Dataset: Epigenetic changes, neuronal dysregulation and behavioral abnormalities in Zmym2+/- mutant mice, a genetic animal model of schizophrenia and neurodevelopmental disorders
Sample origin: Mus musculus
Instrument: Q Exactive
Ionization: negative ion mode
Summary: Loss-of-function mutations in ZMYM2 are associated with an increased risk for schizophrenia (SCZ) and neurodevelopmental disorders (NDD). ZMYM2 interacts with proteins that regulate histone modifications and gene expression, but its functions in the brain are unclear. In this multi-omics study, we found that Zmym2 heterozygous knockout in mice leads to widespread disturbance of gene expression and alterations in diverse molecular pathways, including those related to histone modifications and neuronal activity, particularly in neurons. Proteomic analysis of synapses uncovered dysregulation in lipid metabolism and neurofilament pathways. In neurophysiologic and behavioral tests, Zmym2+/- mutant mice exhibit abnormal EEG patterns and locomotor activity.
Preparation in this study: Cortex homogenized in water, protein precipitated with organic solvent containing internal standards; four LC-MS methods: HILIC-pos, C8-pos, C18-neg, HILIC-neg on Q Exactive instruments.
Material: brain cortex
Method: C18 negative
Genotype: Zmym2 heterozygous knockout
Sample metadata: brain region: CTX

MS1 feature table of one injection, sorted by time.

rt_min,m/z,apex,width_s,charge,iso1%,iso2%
1.43,129.976,3.8e5,29,-,-,-
1.44,140.986,7.3e5,5,-,-,-
1.46,163.986,1.0e6,5,2,12,-
1.46,122.976,7.0e5,4,-,-,-
1.46,103.920,5.2e5,11,-,-,-
1.49,96.968,2.8e6,4,-,-,-
1.49,112.986,9.7e5,35,1,3,-
1.49,455.097,5.1e5,3,1,19,6
1.49,162.893,3.0e5,684,-,-,-
1.50,140.986,7.2e5,3,-,-,-
1.50,122.976,6.9e5,12,-,-,-
1.51,98.956,6.5e5,4,-,-,-
1.51,87.925,5.2e5,4,-,-,-
1.53,160.040,9.7e5,3,-,-,-
1.55,78.959,1.4e6,1,-,-,-
1.55,140.986,7.3e5,3,-,-,-
1.57,78.959,1.2e6,8,-,-,-
1.58,98.956,6.9e5,4,-,-,-
1.58,146.962,3.5e5,8,-,-,-
1.59,103.920,5.2e5,7,-,-,-
1.61,98.956,6.9e5,1,-,-,-
1.61,103.920,4.9e5,2,-,-,-
1.62,98.956,6.8e5,4,-,-,-
1.66,103.920,5.0e5,5,-,-,-
1.67,122.976,5.6e5,2,-,-,-
1.68,98.956,7.5e5,1,-,-,-
1.68,140.986,7.0e5,8,-,-,-
1.69,96.968,9.2e5,5,-,-,-
1.71,98.956,7.0e5,1,-,-,-
1.71,96.969,3.5e5,1,-,-,-
1.71,122.976,5.9e5,2,-,-,-
1.72,78.959,9.5e5,3,-,-,-
1.72,146.962,3.4e5,3,-,-,-
1.76,98.956,7.6e5,7,-,-,-
1.77,146.962,3.4e5,2,-,-,-
1.79,103.920,5.5e5,6,-,-,-
1.80,78.959,9.2e5,4,-,-,-
1.80,122.976,6.7e5,2,-,-,-
1.80,146.962,3.5e5,2,-,-,-
1.83,88.988,9.5e5,2,-,-,-
1.83,122.976,6.4e5,3,-,-,-
1.85,112.986,8.6e5,4,-,-,-
1.85,98.956,6.8e5,2,-,-,-
1.89,122.976,6.1e5,3,-,-,-
1.91,98.956,7.4e5,2,-,-,-
1.92,146.962,3.2e5,5,-,-,-
1.93,122.976,5.9e5,1,-,-,-
1.95,112.986,8.9e5,4,-,-,-
1.97,146.962,3.5e5,1,-,-,-
1.97,98.956,7.5e5,4,-,-,-
1.97,122.976,6.8e5,4,-,-,-
2.01,98.956,7.3e5,2,-,-,-
2.01,103.920,5.2e5,2,-,-,-
2.02,146.962,3.5e5,4,-,-,-
2.03,122.976,5.9e5,4,-,-,-
2.05,98.956,7.6e5,1,-,-,-
2.09,96.968,3.5e5,4,-,-,-
2.11,103.920,5.6e5,4,-,-,-
2.13,122.976,7.1e5,4,-,-,-
2.13,146.962,3.8e5,6,-,-,-
2.13,157.970,3.5e5,512,-,-,-
2.15,103.920,5.3e5,1,-,-,-
2.17,112.986,1.1e6,25,-,-,-
2.17,88.988,1.1e6,21,-,-,-
2.17,98.956,9.4e5,8,-,-,-
2.17,78.959,7.2e5,8,-,-,-
2.17,122.976,7.2e5,3,-,-,-
2.17,87.925,6.5e5,38,-,-,-
2.17,103.920,6.4e5,7,-,-,-
2.17,146.962,3.9e5,3,-,-,-
2.17,138.970,3.9e5,93,-,-,-
2.17,72.993,3.4e5,389,-,-,-
2.17,118.942,3.4e5,53,-,-,-
2.17,140.986,8.1e5,26,-,-,-
2.20,140.986,6.4e5,1,-,-,-
2.20,98.956,7.3e5,1,-,-,-
2.22,140.986,7.2e5,2,-,-,-
2.22,98.956,8.0e5,1,-,-,-
2.22,122.976,6.6e5,3,-,-,-
2.25,98.956,7.9e5,3,-,-,-
2.25,140.986,6.9e5,2,-,-,-
2.28,98.956,7.8e5,1,-,-,-
2.28,103.920,5.2e5,1,-,-,-
2.31,98.956,8.3e5,1,-,-,-
2.33,103.920,5.9e5,4,-,-,-
2.33,248.973,4.1e5,44,-,-,-
2.33,146.962,3.6e5,10,-,-,-
2.33,98.956,8.3e5,4,-,-,-
2.33,122.976,6.5e5,5,-,-,-
2.36,122.976,6.6e5,2,-,-,-
2.38,103.920,5.1e5,1,-,-,-
2.38,146.962,3.5e5,3,-,-,-
2.40,88.988,9.6e5,3,-,-,-
2.40,122.976,6.6e5,1,-,-,-
2.41,98.956,8.1e5,6,-,-,-
2.41,103.920,5.6e5,5,-,-,-
2.49,146.962,3.4e5,1,-,-,-
2.50,122.976,6.1e5,2,-,-,-
2.50,103.920,5.6e5,2,-,-,-
2.52,88.988,9.7e5,7,-,-,-
